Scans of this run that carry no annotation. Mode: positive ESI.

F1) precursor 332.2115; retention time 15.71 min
very strong [> 70 %]	270.2700 332.2125
strong [30–70 %]	98.9846 304.8646
medium [10–30 %]	260.8749 268.2630 269.2668
weak [≤ 10 %]	58.0658 91.0547 172.9428 176.9892 190.9530 210.0566 228.0665 240.2689 242.8639 258.8779 259.8779 271.2722 285.8565 286.8541 303.8675

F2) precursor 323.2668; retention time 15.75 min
very strong [> 70 %]	262.2141 294.8358
medium [10–30 %]	59.0500 232.8356 256.8797 269.8922 295.8372 298.8720
weak [≤ 10 %]	57.0706 89.0603 109.1014 131.0709 221.9497 226.0684 246.9100 250.8455 250.8853 251.9014 254.8817 263.2176 276.8252 300.8698

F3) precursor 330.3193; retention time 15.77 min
very strong [> 70 %]	268.2634
strong [30–70 %]	269.2667
medium [10–30 %]	98.9846
weak [≤ 10 %]	176.9889 258.8770 270.2701 284.8563 301.8691 302.8666 330.3216

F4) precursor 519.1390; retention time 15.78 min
very strong [> 70 %]	299.0617
strong [30–70 %]	167.0555 184.0735
medium [10–30 %]	66.8882 91.0580 149.0451 281.0515 300.0613 344.9769 359.0300
weak [≤ 10 %]	73.0475 80.8975 104.1072 135.9558 152.0572 225.0432 239.0958 338.8011 341.0187 360.7826 364.7812

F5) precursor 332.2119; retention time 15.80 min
very strong [> 70 %]	270.2699 332.2126
strong [30–70 %]	98.9846 304.8647
medium [10–30 %]	260.8749 268.2631 269.2669 303.8674
weak [≤ 10 %]	91.0546 176.9896 210.0564 228.0665 240.2685 242.8645 258.8778 259.8777 271.2728 285.8560 286.8545 302.8672

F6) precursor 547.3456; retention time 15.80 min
very strong [> 70 %]	547.3414
medium [10–30 %]	274.8714
weak [≤ 10 %]	89.0598 133.0857 190.8666 320.8881 349.0235

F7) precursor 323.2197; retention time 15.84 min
very strong [> 70 %]	262.2140 294.8357
medium [10–30 %]	59.0499 232.8353 250.8460 269.8932 323.2191
weak [≤ 10 %]	57.0707 89.0602 95.0859 101.0600 117.0914 131.0706 226.0687 246.9111 254.8820 256.8793 262.2404 276.8247 295.8375 298.8724 300.8681

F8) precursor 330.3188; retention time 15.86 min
very strong [> 70 %]	268.2633 269.2666
medium [10–30 %]	98.9846
weak [≤ 10 %]	85.0892 174.9920 176.9889 258.8769 270.2698 284.8559 301.8704 302.8669 330.3167

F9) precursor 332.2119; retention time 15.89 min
very strong [> 70 %]	270.2697 332.2125
strong [30–70 %]	98.9846
medium [10–30 %]	260.8746 268.2631 269.2667 286.8535 303.8677 304.8646
weak [≤ 10 %]	91.0547 100.9887 172.9428 176.9890 190.9529 210.0563 228.0665 240.2682 242.8633 258.8771 259.8773 271.2723 285.8577

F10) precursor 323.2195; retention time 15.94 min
very strong [> 70 %]	262.2143 294.8359
strong [30–70 %]	323.2195
medium [10–30 %]	59.0499 67.0763 232.8344 256.8792 269.8927 295.8375 300.8689
weak [≤ 10 %]	71.0860 101.0601 109.1018 226.0680 246.9104 250.8456 251.9025 254.8820 263.2179 276.8269 294.8718 298.8728

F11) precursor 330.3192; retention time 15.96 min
very strong [> 70 %]	268.2633
strong [30–70 %]	269.2666
medium [10–30 %]	98.9846
weak [≤ 10 %]	176.9891 258.8772 270.2695 284.8564 302.8668 330.3166

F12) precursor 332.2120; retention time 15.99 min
very strong [> 70 %]	270.2700 332.2125
strong [30–70 %]	98.9846 260.8748 304.8647
medium [10–30 %]	268.2637 269.2668 286.8543 303.8675
weak [≤ 10 %]	57.0705 58.0657 91.0544 100.9885 176.9890 210.0564 228.0666 240.2686 242.8636 258.8768 259.8777 271.2723 285.8571

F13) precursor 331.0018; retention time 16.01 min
very strong [> 70 %]	269.2666
medium [10–30 %]	98.9845 268.2633 270.2697
weak [≤ 10 %]	174.9922 176.9891 240.8658 258.8772 284.8561 302.8668

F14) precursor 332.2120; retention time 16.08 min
very strong [> 70 %]	270.2699 332.2125
strong [30–70 %]	98.9846 260.8748 304.8647
medium [10–30 %]	268.2634 269.2668 286.8542 303.8676
weak [≤ 10 %]	91.0546 100.9887 176.9889 180.8640 210.0565 228.0664 240.2695 242.8642 258.8770 259.8778 271.2733 285.8571 302.8654

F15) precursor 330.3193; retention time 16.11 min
very strong [> 70 %]	268.2634 269.2667
medium [10–30 %]	98.9846
weak [≤ 10 %]	85.0891 176.9889 258.8769 270.2698 284.8562 301.8715 302.8669 330.3165

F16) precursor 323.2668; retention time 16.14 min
very strong [> 70 %]	262.2141 294.8358
strong [30–70 %]	59.0499
medium [10–30 %]	232.8351 246.9102 250.8466 256.8800 269.8925 295.8371
weak [≤ 10 %]	83.0859 95.0859 101.0601 104.1073 109.1015 131.0702 226.0693 228.9001 263.2167 267.9931 276.8261 298.8727 300.8696

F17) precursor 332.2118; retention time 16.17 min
very strong [> 70 %]	270.2697 332.2123
strong [30–70 %]	98.9845 304.8645
medium [10–30 %]	260.8745 268.2631 269.2667 303.8674
weak [≤ 10 %]	91.0546 100.9887 176.9891 180.8639 210.0565 228.0675 240.2686 242.8633 258.8770 259.8780 271.2728 285.8557 286.8535 302.8665

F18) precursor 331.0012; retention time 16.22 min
very strong [> 70 %]	269.2667
medium [10–30 %]	98.9845 268.2633
weak [≤ 10 %]	174.9925 176.9891 240.8661 258.8771 270.2698 284.8561 302.8668

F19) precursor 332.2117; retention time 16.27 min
very strong [> 70 %]	270.2697 332.2122
strong [30–70 %]	98.9845 304.8643
medium [10–30 %]	260.8744 268.2631 269.2668 303.8668
weak [≤ 10 %]	67.0753 91.0545 176.9886 210.0558 228.0666 240.2693 242.8639 258.8778 259.8773 271.2722 285.8571 286.8542 302.8656

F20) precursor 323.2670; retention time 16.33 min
very strong [> 70 %]	262.2139 294.8355
medium [10–30 %]	59.0499 232.8346 246.9107 256.8785 269.8927 276.8253 295.8370 300.8688
weak [≤ 10 %]	57.0706 89.0601 131.0701 186.9697 226.0686 250.8459 250.8844 254.8819 263.2161 264.2287 276.8627 294.8691

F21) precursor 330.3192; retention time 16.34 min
very strong [> 70 %]	268.2632
strong [30–70 %]	269.2665
medium [10–30 %]	98.9845
weak [≤ 10 %]	85.0890 176.9891 258.8770 270.2695 284.8558 302.8667 330.3207

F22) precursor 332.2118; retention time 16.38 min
very strong [> 70 %]	270.2698 332.2124
strong [30–70 %]	98.9846 260.8749 304.8644
medium [10–30 %]	268.2635 269.2666 286.8536 303.8674
weak [≤ 10 %]	57.0706 91.0546 100.9885 176.9892 210.0561 228.0672 240.2690 242.8640 258.8761 259.8784 271.2727 285.8577 302.8673

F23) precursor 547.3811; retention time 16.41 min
very strong [> 70 %]	274.8723
strong [30–70 %]	89.0601
medium [10–30 %]	116.9830

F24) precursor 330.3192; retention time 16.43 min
very strong [> 70 %]	268.2632
strong [30–70 %]	269.2665
medium [10–30 %]	98.9845
weak [≤ 10 %]	176.9892 258.8772 270.2696 284.8550 302.8667 330.3174

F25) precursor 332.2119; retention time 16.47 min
very strong [> 70 %]	270.2698 332.2123
strong [30–70 %]	98.9845 304.8644
medium [10–30 %]	260.8748 268.2633 269.2668 303.8674
weak [≤ 10 %]	91.0545 100.9887 176.9892 180.8638 210.0564 228.0674 240.2681 242.8636 258.8770 259.8778 271.2730 285.8568 286.8546 302.8679

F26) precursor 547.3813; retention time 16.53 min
very strong [> 70 %]	274.8721
strong [30–70 %]	89.0600
medium [10–30 %]	332.8992

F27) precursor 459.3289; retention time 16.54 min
very strong [> 70 %]	459.3277
weak [≤ 10 %]	89.0601 90.9767 129.0518 133.0853 145.0445 177.0798 178.8070 184.0736 234.8332 236.8776 338.7999 359.1645 364.7792 417.1991

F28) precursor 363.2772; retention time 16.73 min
very strong [> 70 %]	266.2476 302.2245
medium [10–30 %]	297.0644 336.8023
weak [≤ 10 %]	57.0705 59.0498 67.0549 69.0706 71.0860 83.0861 86.0972 89.0601 95.0859 104.1076 240.0993 253.0761 266.2747 270.8776 272.8743 279.0533 303.2286 348.8538

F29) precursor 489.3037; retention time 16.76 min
very strong [> 70 %]	223.9475
strong [30–70 %]	104.1076 221.9507 279.9738 336.8024
medium [10–30 %]	242.7740 277.9754 362.7828 409.2289 418.9941 431.2169
weak [≤ 10 %]	299.0937

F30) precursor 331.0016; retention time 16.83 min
very strong [> 70 %]	269.2667
strong [30–70 %]	98.9845
medium [10–30 %]	268.2634
weak [≤ 10 %]	174.9924 176.9891 258.8770 270.2696 284.8561 302.8669

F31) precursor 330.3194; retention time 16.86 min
very strong [> 70 %]	268.2632
strong [30–70 %]	269.2665
medium [10–30 %]	98.9845
weak [≤ 10 %]	258.8772 270.2697 284.8551 302.8669 330.3173

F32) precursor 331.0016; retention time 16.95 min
very strong [> 70 %]	269.2666
medium [10–30 %]	98.9845 268.2633 270.2697
weak [≤ 10 %]	174.9926 176.9890 240.8667 258.8770 284.8559 302.8667

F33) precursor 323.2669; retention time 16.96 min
very strong [> 70 %]	262.2141 294.8357
medium [10–30 %]	59.0499 232.8357 269.8930 295.8372 323.2627
weak [≤ 10 %]	81.0706 86.0973 95.0859 101.0601 109.1017 226.0674 246.9113 250.8459 254.8822 256.8793 263.2183 276.8251 294.8676 298.8718 300.8695

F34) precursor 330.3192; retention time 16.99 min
very strong [> 70 %]	268.2633 269.2666
medium [10–30 %]	98.9845
weak [≤ 10 %]	174.9914 176.9890 258.8772 270.2698 284.8558 301.8703 302.8669 330.3179

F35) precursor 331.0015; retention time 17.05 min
very strong [> 70 %]	269.2667
medium [10–30 %]	98.9846 268.2633 270.2699
weak [≤ 10 %]	66.9112 174.9924 176.9891 258.8770 284.8568 302.8669

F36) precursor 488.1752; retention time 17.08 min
very strong [> 70 %]	221.9503
strong [30–70 %]	277.9765
weak [≤ 10 %]	180.0001 203.9401 218.9401 222.9542 234.9346 239.9610 252.9451 259.9656 278.9799 427.1229 488.1732

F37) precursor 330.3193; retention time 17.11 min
very strong [> 70 %]	268.2633 269.2666
medium [10–30 %]	98.9845
weak [≤ 10 %]	85.0892 176.9891 258.8771 270.2698 284.8557 302.8670 330.3174

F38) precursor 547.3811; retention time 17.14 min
very strong [> 70 %]	274.8725
strong [30–70 %]	89.0602
medium [10–30 %]	87.9387 90.9771 266.9811 493.5724

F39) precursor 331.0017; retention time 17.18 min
very strong [> 70 %]	269.2668
strong [30–70 %]	98.9846
medium [10–30 %]	268.2635
weak [≤ 10 %]	174.9923 176.9891 240.8660 258.8772 270.2699 284.8554 302.8670

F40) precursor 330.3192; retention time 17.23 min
very strong [> 70 %]	268.2633
strong [30–70 %]	269.2666
medium [10–30 %]	98.9846
weak [≤ 10 %]	85.0892 176.9890 258.8771 270.2699 284.8556 301.8695 302.8669 330.3176

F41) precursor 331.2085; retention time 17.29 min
very strong [> 70 %]	269.2666
strong [30–70 %]	98.9845 331.2086
medium [10–30 %]	258.8771 268.2634 270.2697 302.8667
weak [≤ 10 %]	100.9886 174.9918 176.9892 240.8669 284.8560

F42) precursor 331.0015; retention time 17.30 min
very strong [> 70 %]	269.2667
strong [30–70 %]	98.9846
medium [10–30 %]	268.2634 270.2698
weak [≤ 10 %]	174.9921 176.9892 240.8660 258.8771 284.8563 302.8670

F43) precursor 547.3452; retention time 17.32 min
very strong [> 70 %]	547.3514
weak [≤ 10 %]	59.0500 60.0382 67.0552 80.8848 83.9290 89.0603 133.0862 220.7579 224.2610 274.8722 275.7644 319.1302 388.8712 490.2787 498.9101

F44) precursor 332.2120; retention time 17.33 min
very strong [> 70 %]	270.2698 332.2123
strong [30–70 %]	98.9845 260.8748 304.8644
medium [10–30 %]	259.8771 268.2634 269.2667 303.8676
weak [≤ 10 %]	91.0545 100.9886 117.0699 176.9888 210.0563 228.0666 240.2677 242.8635 258.8774 271.2721 285.8578 286.8545 302.8670

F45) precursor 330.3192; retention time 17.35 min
very strong [> 70 %]	268.2632
strong [30–70 %]	269.2665
medium [10–30 %]	98.9845
weak [≤ 10 %]	176.9893 258.8770 270.2698 284.8551 302.8664 330.3178

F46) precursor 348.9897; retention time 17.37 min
very strong [> 70 %]	272.9814 348.9903
strong [30–70 %]	139.0156 272.8732
medium [10–30 %]	196.9741
weak [≤ 10 %]	57.0706 59.0500 69.0707 69.9278 71.0863 78.8874 81.0701 85.1016 210.8727 215.0231 253.7866 290.2119 334.8370

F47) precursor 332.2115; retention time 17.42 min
very strong [> 70 %]	270.2700 332.2126
strong [30–70 %]	98.9846 260.8748 304.8648
medium [10–30 %]	259.8777 269.2667 286.8543 303.8675
weak [≤ 10 %]	57.0706 67.0794 91.0547 176.9893 210.0559 228.0670 240.2685 242.8648 258.8781 268.2640 271.2725 285.8568 302.8668

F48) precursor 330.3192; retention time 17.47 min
very strong [> 70 %]	268.2634
strong [30–70 %]	269.2667
medium [10–30 %]	98.9846
weak [≤ 10 %]	176.9890 258.8768 270.2696 284.8559 302.8669 330.3175

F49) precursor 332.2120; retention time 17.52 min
very strong [> 70 %]	270.2698 332.2125
strong [30–70 %]	98.9846 260.8748 304.8646
medium [10–30 %]	268.2637 269.2667 303.8671
weak [≤ 10 %]	66.9508 91.0546 176.9893 180.8639 210.0562 228.0673 240.2681 242.8641 258.8782 259.8779 271.2725 285.8575 286.8534 302.8674

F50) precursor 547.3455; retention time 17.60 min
very strong [> 70 %]	547.3513
weak [≤ 10 %]	89.0604 98.0343 132.0584 274.8723 355.3658 453.1701 458.7421 500.3195

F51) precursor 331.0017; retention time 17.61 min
very strong [> 70 %]	269.2667
medium [10–30 %]	98.9846 268.2633 270.2696
weak [≤ 10 %]	174.9921 176.9894 240.8660 258.8771 284.8560 302.8669

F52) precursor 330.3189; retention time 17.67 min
very strong [> 70 %]	268.2633
strong [30–70 %]	269.2666
medium [10–30 %]	98.9845
weak [≤ 10 %]	176.9892 258.8771 270.2701 284.8556 302.8666 330.3170

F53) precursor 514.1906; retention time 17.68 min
very strong [> 70 %]	221.9502
strong [30–70 %]	277.9764 453.1369 471.1484
medium [10–30 %]	218.9394 299.1348 397.1116 451.1217 469.1326
weak [≤ 10 %]	59.0499 203.9398 217.1958 234.9339 235.2055 239.9608 252.9445 259.9659 317.1447 395.0961 415.1234 452.1259 454.1379

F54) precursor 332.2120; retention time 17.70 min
very strong [> 70 %]	270.2698 332.2123
strong [30–70 %]	98.9846 260.8750 304.8647
medium [10–30 %]	259.8779 269.2668 303.8676
weak [≤ 10 %]	91.0546 95.0859 176.9892 180.8642 210.0572 228.0668 240.2695 242.8637 258.8770 268.2637 271.2729 285.8565 286.8541 302.8662

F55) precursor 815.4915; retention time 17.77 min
very strong [> 70 %]	815.4902
weak [≤ 10 %]	102.0742 176.9310 486.4410 646.4951 683.4463

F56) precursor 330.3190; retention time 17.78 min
very strong [> 70 %]	268.2633 269.2666
medium [10–30 %]	98.9846
weak [≤ 10 %]	85.0892 176.9893 258.8770 270.2695 284.8556 301.8706 302.8669 330.3181

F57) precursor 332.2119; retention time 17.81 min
very strong [> 70 %]	270.2698 332.2124
strong [30–70 %]	98.9846 304.8647
medium [10–30 %]	260.8747 269.2667 303.8674
weak [≤ 10 %]	57.0705 91.0546 95.0858 100.9888 176.9888 210.0560 228.0662 242.8639 258.8775 259.8776 268.2632 271.2723 285.8561 286.8539 302.8668

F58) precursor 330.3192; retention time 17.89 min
very strong [> 70 %]	268.2634
strong [30–70 %]	269.2666
medium [10–30 %]	98.9845
weak [≤ 10 %]	85.0892 176.9892 258.8770 270.2699 302.8668 330.3178

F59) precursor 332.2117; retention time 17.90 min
very strong [> 70 %]	270.2698 332.2123
strong [30–70 %]	98.9846 304.8646
medium [10–30 %]	259.8775 260.8749 268.2632 269.2666 303.8676
weak [≤ 10 %]	91.0546 100.9887 176.9889 210.0561 240.2688 242.8639 256.1308 258.8768 271.2725 285.8571 286.8541 302.8658

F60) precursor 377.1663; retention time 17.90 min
very strong [> 70 %]	315.2205
medium [10–30 %]	271.1947 289.2046 297.2076 333.2312 336.8036 377.1661
weak [≤ 10 %]	55.0549 57.0707 69.0704 81.0705 83.0860 85.1014 89.0601 90.9771 109.1013 270.8774 272.8749 309.2016 313.2057 316.2240 362.7830

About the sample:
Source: Bathymodiolus puteoserpentis
Mass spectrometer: Q Exactive
Preparation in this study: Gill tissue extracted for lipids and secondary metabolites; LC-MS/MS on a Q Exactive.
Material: gill tissue
Project: Bathymodiolus comp
Tags: metabolomics
